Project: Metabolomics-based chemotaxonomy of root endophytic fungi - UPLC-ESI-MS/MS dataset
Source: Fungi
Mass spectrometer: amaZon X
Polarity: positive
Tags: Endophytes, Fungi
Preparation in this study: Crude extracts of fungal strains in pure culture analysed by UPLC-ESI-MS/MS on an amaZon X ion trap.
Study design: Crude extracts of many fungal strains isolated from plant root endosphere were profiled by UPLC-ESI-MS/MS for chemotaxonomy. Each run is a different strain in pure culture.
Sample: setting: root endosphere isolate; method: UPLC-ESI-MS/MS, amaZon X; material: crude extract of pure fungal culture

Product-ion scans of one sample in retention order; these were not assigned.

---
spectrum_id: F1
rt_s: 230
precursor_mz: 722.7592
m_z: [576.2123,414.0508,577.2938,577.0701,276.8656,415.1467,505.6781,584.8846,457.2028,578.2095,489.9049,632.0792,579.6782,491.8650,558.1466,547.9028,636.9285,692.1171,512.8970,692.3414,508.8347,640.0216,640.9276,549.8663,690.8345,405.6795,705.9585,685.2725,564.0859,330.0218,676.1764,439.7391,641.7087,584.0822,397.1456,520.8649]
I: [1.00,0.47,0.31,0.19,0.11,0.10,0.09,0.09,0.09,0.09,0.08,0.07,0.07,0.06,0.06,0.06,0.06,0.05,0.05,0.05,0.05,0.05,0.05,0.05,0.05,0.05,0.04,0.03,0.03,0.03,0.03,0.03,0.03,0.03,0.03,0.02]

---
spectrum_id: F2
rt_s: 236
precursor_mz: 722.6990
m_z: [576.2601,414.0966,577.2349,578.2287,415.0948,575.1948,704.3347,414.2791,576.9592,220.9282,588.6135,536.9595,506.9593,703.2713,623.1467,547.8671,398.1153,387.9904,705.3462,559.0842,574.8030,579.1812,366.6786,393.8972,405.7091,689.5245,442.8655,566.9281,233.1466,691.1230,588.8457,660.9600,666.0563,691.2871,576.5417,662.0217]
I: [1.00,0.52,0.50,0.17,0.13,0.12,0.11,0.10,0.09,0.09,0.08,0.06,0.06,0.06,0.06,0.05,0.05,0.05,0.05,0.05,0.05,0.04,0.04,0.04,0.04,0.04,0.04,0.04,0.03,0.03,0.03,0.03,0.03,0.03,0.03,0.03]

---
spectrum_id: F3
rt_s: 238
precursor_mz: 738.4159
m_z: [720.3221,736.3246,592.2681,428.0725,686.9929,721.3895,718.3613,722.4570,721.0897,686.0851,590.1974,521.9601,396.0748,413.9213,679.3064,430.0399,719.3101,447.7409,593.2726,720.6855,720.4623,580.0233,431.9594,582.9910,449.0221,722.0298,695.4909,394.1001,649.0532,722.1860,247.1781,431.2717,414.3044,288.8965,412.7549,686.7844]
I: [1.00,0.79,0.34,0.25,0.21,0.18,0.17,0.14,0.14,0.13,0.13,0.13,0.13,0.13,0.12,0.12,0.12,0.11,0.10,0.09,0.09,0.09,0.09,0.08,0.08,0.08,0.08,0.08,0.08,0.07,0.07,0.07,0.06,0.06,0.06,0.06]

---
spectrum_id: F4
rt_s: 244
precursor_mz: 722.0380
m_z: [720.3652,704.3466,576.3209,574.2958,705.3953,575.3170,372.0350,414.1472,577.2712,412.1198,413.0462,706.4877,704.5527,396.2184,578.2096,415.1011,574.4269,380.2722]
I: [1.00,0.63,0.25,0.23,0.22,0.15,0.11,0.08,0.07,0.07,0.06,0.06,0.06,0.04,0.03,0.03,0.03,0.02]

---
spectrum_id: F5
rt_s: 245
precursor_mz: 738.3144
m_z: [720.3125,736.4095,410.0819,719.3243,721.2484,394.0784,718.3173,395.1827,412.1673,428.0514,721.4931,411.1165,590.3234,720.4839,703.4238,367.0900,662.5241,371.8745,413.0401,592.2228,340.2104,368.1534,722.4626,396.8654,429.1759,529.2689,432.0842,692.3579,380.0290,722.2002,415.1538,471.2684,556.2543,618.3031,430.1249,382.1007]
I: [1.00,0.74,0.55,0.49,0.47,0.42,0.41,0.36,0.36,0.32,0.27,0.23,0.17,0.17,0.16,0.14,0.14,0.14,0.13,0.13,0.12,0.11,0.11,0.11,0.11,0.11,0.11,0.10,0.10,0.10,0.09,0.09,0.09,0.09,0.09,0.08]

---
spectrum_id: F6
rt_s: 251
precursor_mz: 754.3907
m_z: [736.4842,737.2275,738.3695,428.1026,413.0997,735.4388,720.3900,708.4613,414.1618,458.9596,398.2783,381.8657,608.2335,399.1020,659.0219,394.9280,609.1782,750.9904,752.4114,384.0249,444.0009,466.7722,710.1801,427.8675,335.7726,269.0530,411.9810,681.1159,426.8971,423.8655,412.1977,446.1418,590.0842,540.8036,402.8662,445.9691]
I: [1.00,0.48,0.33,0.28,0.27,0.25,0.25,0.25,0.22,0.22,0.21,0.21,0.20,0.19,0.19,0.18,0.18,0.17,0.17,0.17,0.16,0.16,0.16,0.16,0.14,0.14,0.14,0.12,0.11,0.11,0.11,0.11,0.10,0.10,0.10,0.10]

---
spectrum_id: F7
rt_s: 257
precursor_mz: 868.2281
m_z: [850.4881,851.4254,866.4260,850.7473,412.1253,852.4404,866.5704,722.3819,413.0626,720.3727,704.3204,851.6100,849.1525,836.1792,396.3071,782.1177,723.4189,852.0661,451.1160]
I: [1.00,0.36,0.33,0.07,0.07,0.07,0.06,0.05,0.05,0.04,0.04,0.03,0.03,0.03,0.02,0.02,0.02,0.02,0.02]

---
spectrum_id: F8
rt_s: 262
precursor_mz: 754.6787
m_z: [736.3292,428.1287,412.1106,737.3906,721.3642,738.4376,413.1973,736.4749,735.2745,720.5518,608.3494,446.1219,610.3328,289.1116,708.3067,384.1141,717.0955,400.1016,694.3434,356.1258,354.1347,385.1493,706.9526,344.0225,573.3344,574.2294,675.1387,430.0435,398.0529,609.2268,374.8217,707.3996,710.3251,328.0110,574.3981,357.0666]
I: [1.00,0.40,0.31,0.29,0.18,0.18,0.14,0.14,0.14,0.12,0.11,0.10,0.09,0.09,0.09,0.09,0.08,0.08,0.07,0.07,0.06,0.06,0.06,0.06,0.06,0.06,0.05,0.05,0.05,0.05,0.05,0.05,0.05,0.04,0.04,0.04]

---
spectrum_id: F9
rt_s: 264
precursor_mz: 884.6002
m_z: [738.3650,882.4516,739.3861,430.1089,866.3708,867.4926,414.1298,740.3508,431.1396,854.3304,868.2568,865.3434,576.2055,393.9689,882.6767,866.5907,867.2094,723.4341,676.1940,782.3398,783.3606,754.1469,702.3082,720.2617,395.0857,741.4712,412.1512,704.5004,281.1595,620.8344,739.6620,848.3906,368.1266,397.3149,700.2102,424.8983]
I: [1.00,0.69,0.55,0.46,0.24,0.16,0.13,0.12,0.11,0.11,0.10,0.10,0.09,0.09,0.09,0.08,0.07,0.07,0.07,0.07,0.07,0.06,0.06,0.06,0.05,0.05,0.05,0.05,0.05,0.04,0.04,0.04,0.04,0.04,0.04,0.03]

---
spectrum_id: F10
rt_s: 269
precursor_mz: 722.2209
m_z: [720.3749,576.2869,414.1362,577.2678,704.3508,574.2496,396.1462,412.1265,575.2847,720.5871,380.1497,705.3368,578.3054,413.1091,415.1140,381.1752,397.0656,574.4375,395.1792,382.1192,705.5754]
I: [1.00,0.72,0.26,0.21,0.19,0.19,0.18,0.17,0.13,0.11,0.09,0.08,0.06,0.05,0.05,0.04,0.04,0.04,0.04,0.02,0.02]

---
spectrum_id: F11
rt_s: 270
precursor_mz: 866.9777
m_z: [722.4205,723.3545,414.1539,720.4667,396.1607,721.5497,722.5824,412.1238,397.1584,850.4657,413.1317,415.1452,394.1335,576.2710,414.3707,722.8160,723.5446,862.4157,704.3644]
I: [1.00,0.42,0.24,0.23,0.17,0.13,0.12,0.08,0.06,0.05,0.05,0.05,0.04,0.03,0.03,0.03,0.02,0.02,0.02]

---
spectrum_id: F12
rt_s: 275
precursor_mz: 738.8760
m_z: [412.1705,396.1801,397.1539,592.2859,414.1426,720.3698,721.3315,413.1208,558.2415,430.1253,380.1738,442.1579,369.1953,593.3043,722.3611,415.1494,340.1370,398.1544,368.1949,384.1666,559.2646,286.1271,500.1815,382.1543,341.0807,431.1398,343.1349,386.1594,576.1942,381.1721,530.2286,326.1406,370.1955,443.1310,354.1742,260.1367]
I: [1.00,0.64,0.47,0.42,0.40,0.39,0.35,0.33,0.23,0.21,0.20,0.17,0.15,0.14,0.13,0.13,0.12,0.12,0.11,0.11,0.11,0.10,0.09,0.09,0.08,0.07,0.07,0.06,0.06,0.05,0.05,0.05,0.05,0.04,0.04,0.04]

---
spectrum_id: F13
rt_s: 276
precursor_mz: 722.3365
m_z: [576.2610,577.2283,414.1689,720.3712,577.4393,578.2454,396.1468,398.1443,415.1171,576.5044,575.3176,574.3264,412.1235,413.1099,397.1328,704.4009,380.1167,416.1108]
I: [1.00,0.39,0.33,0.25,0.08,0.08,0.07,0.07,0.06,0.06,0.06,0.05,0.05,0.04,0.04,0.03,0.03,0.02]

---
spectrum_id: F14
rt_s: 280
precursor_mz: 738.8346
m_z: [720.3744,412.1284,721.3240,414.1361,396.1242,382.1225,397.1088,592.2565,430.1275,558.2153,369.1418,368.1772,413.1288,722.3419,559.2621,384.1798,706.3129,354.1569,398.1824,593.2988,340.1186,415.1266,260.1191,386.0671,380.2510,442.1447,576.2235,396.2569,383.1136,382.2351,558.4558,707.3726,341.1161,721.5250,706.4876,370.1853]
I: [1.00,0.59,0.47,0.44,0.42,0.40,0.39,0.35,0.29,0.26,0.19,0.18,0.17,0.14,0.14,0.13,0.11,0.11,0.09,0.09,0.09,0.09,0.09,0.08,0.07,0.07,0.07,0.07,0.06,0.06,0.06,0.06,0.05,0.05,0.05,0.04]

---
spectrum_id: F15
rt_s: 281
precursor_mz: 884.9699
m_z: [738.3671,866.4991,396.1633,412.1000,739.3561,397.1577,867.4690,430.1443,704.3425,740.3787,705.3973,413.1462,414.1306,720.3939,369.1329,382.0971,431.1930,721.4681,704.4881,442.0329,868.3727,692.2958,380.1108,739.5531,723.3628,722.2646,368.1987,694.3919,722.4716,384.0942,750.4736,852.3865,868.5538,398.1978,694.1639,867.7269]
I: [1.00,0.90,0.89,0.76,0.57,0.43,0.40,0.36,0.35,0.22,0.22,0.18,0.18,0.17,0.15,0.15,0.15,0.13,0.11,0.11,0.11,0.11,0.10,0.10,0.09,0.08,0.08,0.08,0.07,0.07,0.07,0.06,0.05,0.05,0.05,0.05]

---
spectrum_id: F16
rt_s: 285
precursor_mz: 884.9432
m_z: [866.5091,867.4532,738.4069,882.5276,396.1779,739.4114,704.4033,412.1387,720.4013,430.1041,868.5181,368.1853,414.1642,705.3419,397.1914,382.1563,413.1480,369.1687,740.4156,853.4679,852.3877,398.1186,722.4203,721.2849,431.1693,380.1414,384.1058,706.4024,341.1131,484.1846,854.4242,385.1853,340.0823,560.2773,851.4695,705.5639]
I: [1.00,0.81,0.70,0.55,0.54,0.47,0.46,0.40,0.25,0.22,0.21,0.19,0.19,0.18,0.18,0.17,0.16,0.14,0.13,0.12,0.12,0.11,0.11,0.11,0.11,0.09,0.07,0.07,0.06,0.05,0.05,0.05,0.05,0.04,0.04,0.04]

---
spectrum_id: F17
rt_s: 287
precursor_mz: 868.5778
m_z: [722.4059,723.4188,398.1716,414.1758,866.4745,850.5035,724.3980,851.5228,396.1389,380.1727,399.1466,415.1605,704.4279,720.3905,866.7431,378.1422,397.1526,705.4895,722.6988,721.3242,725.3901,382.2851]
I: [1.00,0.52,0.32,0.28,0.25,0.24,0.20,0.12,0.10,0.09,0.09,0.08,0.07,0.05,0.05,0.04,0.04,0.03,0.03,0.03,0.02,0.02]

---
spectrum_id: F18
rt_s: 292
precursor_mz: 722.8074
m_z: [576.2654,414.1200,398.1599,577.2830,704.3618,380.1810,415.1466,705.3801,578.2635,721.3036,396.1039,399.1073,704.5656,706.4167,378.1196,381.1827,397.0844,382.1325,395.1748,416.2292,703.3352,383.0787,639.0863,400.1079,416.8657,576.9300,379.1160,413.0246,558.4017]
I: [1.00,0.56,0.46,0.37,0.32,0.21,0.16,0.14,0.12,0.10,0.09,0.06,0.06,0.05,0.05,0.05,0.05,0.04,0.04,0.03,0.03,0.03,0.03,0.02,0.02,0.02,0.02,0.02,0.02]

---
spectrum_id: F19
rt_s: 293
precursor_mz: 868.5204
m_z: [866.5020,380.1359,706.4355,722.4075,723.4269,707.3915,721.3711,850.5039,724.4133,561.3461,398.2041,560.3219,381.1553,414.1123,851.4782,412.1608,705.3563,704.4174,399.1540,866.8190,708.4078,722.5875,394.1536,720.3340,396.1960,415.1494,378.1259,721.7129,413.0773,852.4733]
I: [1.00,0.28,0.26,0.23,0.15,0.13,0.10,0.10,0.08,0.08,0.08,0.07,0.07,0.06,0.05,0.04,0.04,0.04,0.04,0.04,0.03,0.03,0.03,0.03,0.03,0.03,0.02,0.02,0.02,0.02]

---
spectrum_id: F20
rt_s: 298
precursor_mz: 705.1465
m_z: [560.3312,398.1758,561.2831,399.1722,560.4954,380.1727,364.1322,379.1791,558.2495,560.6418,366.1494,365.1493]
I: [1.00,0.52,0.47,0.17,0.12,0.12,0.07,0.06,0.05,0.04,0.02,0.02]

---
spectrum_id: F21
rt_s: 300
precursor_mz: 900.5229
m_z: [898.4756,866.4950,882.3976,380.2010,855.4281,396.1558,883.3320,854.5700,868.4150,540.2938,867.5540,819.1659,397.2116,738.3437,285.9513,718.2839,884.3018,348.9593,754.3403,884.5659,709.0851,756.3035,541.2318,800.4295,802.0565,753.3522,720.2409,881.7736,882.5281,542.2509,768.2127,770.0842,382.0219,734.2416,739.3399,752.5222]
I: [1.00,0.31,0.29,0.22,0.21,0.21,0.21,0.21,0.20,0.19,0.17,0.15,0.13,0.12,0.12,0.11,0.11,0.10,0.10,0.10,0.10,0.10,0.09,0.09,0.08,0.08,0.08,0.08,0.08,0.08,0.08,0.07,0.07,0.07,0.06,0.06]

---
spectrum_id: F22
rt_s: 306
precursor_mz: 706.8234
m_z: [560.2703,398.1739,561.2534,380.1084,399.1720,562.3092,400.1992,384.0932,705.3192,560.5758]
I: [1.00,0.42,0.42,0.12,0.07,0.07,0.03,0.03,0.02,0.02]

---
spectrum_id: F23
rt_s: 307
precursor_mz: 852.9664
m_z: [706.4073,707.4068,398.1795,708.4283,399.0947,707.6833,560.3043,381.2354,706.7278,380.1546,561.2886]
I: [1.00,0.76,0.34,0.25,0.15,0.05,0.05,0.04,0.04,0.04,0.02]

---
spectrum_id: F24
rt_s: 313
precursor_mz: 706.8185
m_z: [560.2927,561.2671,398.1381,399.1392,562.2836,704.3237,380.0770,380.2862,381.2093]
I: [1.00,0.54,0.36,0.11,0.10,0.05,0.04,0.03,0.02]

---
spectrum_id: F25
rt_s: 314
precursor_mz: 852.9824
m_z: [706.4445,707.4126,398.1635,708.4470,850.5585,399.1972,850.8181,709.4550,706.7875,561.3310,400.1957,380.1229,560.3128,705.5560]
I: [1.00,0.86,0.29,0.26,0.19,0.09,0.06,0.06,0.05,0.03,0.03,0.02,0.02,0.02]

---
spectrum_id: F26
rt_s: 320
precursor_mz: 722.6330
m_z: [704.3920,705.3822,706.3862,371.9777,576.3126,253.0302,380.1924]
I: [1.00,0.41,0.12,0.05,0.04,0.03,0.02]

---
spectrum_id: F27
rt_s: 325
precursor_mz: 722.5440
m_z: [704.3336,705.3744,720.4024,706.3724,575.2954,704.5323,576.3120,703.0344,378.1345,561.2950,398.2986,380.0999,679.2714,270.9593,558.2437,703.2816,275.1158,511.9903,574.2683,577.1854,576.0670,413.1742,654.1780,687.2369,691.3603,661.2408,680.0861,411.8034,675.2404,607.1783,688.8365,486.2726,534.0844,437.8965,469.8980,512.8342]
I: [1.00,0.53,0.33,0.25,0.19,0.16,0.10,0.09,0.08,0.08,0.08,0.07,0.07,0.06,0.06,0.06,0.05,0.05,0.05,0.05,0.05,0.05,0.05,0.04,0.04,0.04,0.04,0.04,0.04,0.03,0.03,0.03,0.03,0.03,0.03,0.03]

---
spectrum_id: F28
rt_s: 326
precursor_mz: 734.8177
m_z: [688.3303,560.2889,459.9568,718.3152,561.1255,689.3389,588.2158,716.1133,398.1003,706.4772,655.3162,704.4702,538.9099,618.4201,603.5219,688.7114,717.1165,407.9661,701.0870,573.0219,715.2567,440.0674,703.1909,497.9446,587.3030,395.8037,394.1805,619.4282,427.1124,659.2716,278.8967,482.9955,589.2736,645.8686,422.9593,642.0225]
I: [1.00,0.74,0.61,0.56,0.48,0.48,0.47,0.42,0.40,0.31,0.28,0.27,0.27,0.26,0.24,0.24,0.23,0.22,0.21,0.21,0.21,0.21,0.20,0.20,0.20,0.19,0.19,0.18,0.18,0.18,0.17,0.17,0.17,0.16,0.16,0.16]

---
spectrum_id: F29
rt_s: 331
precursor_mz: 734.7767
m_z: [588.2883,589.2626,590.2944,688.3438,380.1745,399.1750,689.3165,398.1149,526.2609,381.1838,366.1667,440.1206]
I: [1.00,0.45,0.11,0.11,0.09,0.05,0.05,0.04,0.04,0.03,0.03,0.02]

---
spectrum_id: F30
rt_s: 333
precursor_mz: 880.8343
m_z: [734.3900,735.3972,736.3311,834.4846,835.4783,862.2312,589.3661,706.4537,380.2108,878.5580,737.4469,590.5002,504.1158,822.5258,542.3969,843.3456,833.0817,430.1068,588.2561,860.9908,778.0432,794.2804,420.4282,430.9018,459.8096,861.1762,836.4284,367.1517,756.2778,861.8616,280.0530,762.2406,439.8725,591.3036,717.1606,414.1160]
I: [1.00,0.50,0.27,0.12,0.09,0.07,0.06,0.05,0.05,0.04,0.04,0.04,0.04,0.04,0.04,0.03,0.03,0.03,0.03,0.03,0.03,0.03,0.03,0.03,0.03,0.03,0.03,0.03,0.03,0.03,0.03,0.03,0.03,0.03,0.03,0.03]
